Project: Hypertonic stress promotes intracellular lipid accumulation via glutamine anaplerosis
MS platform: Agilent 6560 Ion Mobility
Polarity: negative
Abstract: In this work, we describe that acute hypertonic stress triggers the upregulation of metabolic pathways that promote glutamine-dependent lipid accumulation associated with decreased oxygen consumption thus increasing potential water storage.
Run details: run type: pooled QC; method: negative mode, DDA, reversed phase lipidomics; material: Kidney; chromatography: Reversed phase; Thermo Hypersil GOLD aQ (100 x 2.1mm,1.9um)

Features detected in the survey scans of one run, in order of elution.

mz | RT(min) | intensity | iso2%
453.0127 | 17.77 | 4.5e3 | -
445.0140 | 17.77 | 4.0e3 | -
443.0172 | 17.77 | 4.0e3 | -
461.0115 | 17.77 | 3.9e3 | -
533.0211 | 17.77 | 3.8e3 | -
375.0040 | 17.77 | 3.7e3 | -
373.0094 | 17.78 | 5.1e3 | -
280.9941 | 17.78 | 4.9e3 | -
286.9946 | 17.78 | 3.8e3 | -
499.0231 | 17.78 | 3.8e3 | -
997.0639 | 17.78 | 3.6e3 | -
371.0088 | 17.78 | 3.6e3 | -
367.0068 | 17.79 | 4.2e3 | -
389.0053 | 17.79 | 4.0e3 | -
729.0429 | 17.79 | 3.9e3 | -
1144.9264 | 17.79 | 3.8e3 | -
317.0062 | 17.79 | 3.8e3 | -
245.0015 | 17.79 | 3.7e3 | -
617.0292 | 17.79 | 3.7e3 | -
323.0091 | 17.79 | 3.7e3 | -
375.0088 | 17.79 | 3.6e3 | -
451.0213 | 17.79 | 3.6e3 | -
427.0139 | 17.79 | 3.5e3 | -
831.0493 | 17.79 | 3.5e3 | -
465.0151 | 17.79 | 4.8e3 | -
785.0471 | 17.79 | 4.3e3 | -
579.0246 | 17.79 | 4.1e3 | -
739.0411 | 17.79 | 3.9e3 | -
267.0060 | 17.79 | 3.9e3 | -
473.0128 | 17.79 | 3.8e3 | -
921.0577 | 17.79 | 3.7e3 | -
623.0319 | 17.79 | 3.5e3 | -
467.0161 | 17.80 | 4.4e3 | -
699.0347 | 17.80 | 4.3e3 | -
589.0290 | 17.80 | 4.0e3 | -
244.9849 | 17.80 | 4.0e3 | -
721.0395 | 17.80 | 3.9e3 | -
857.0524 | 17.80 | 3.9e3 | -
499.0162 | 17.80 | 3.8e3 | -
741.0420 | 17.80 | 3.7e3 | -
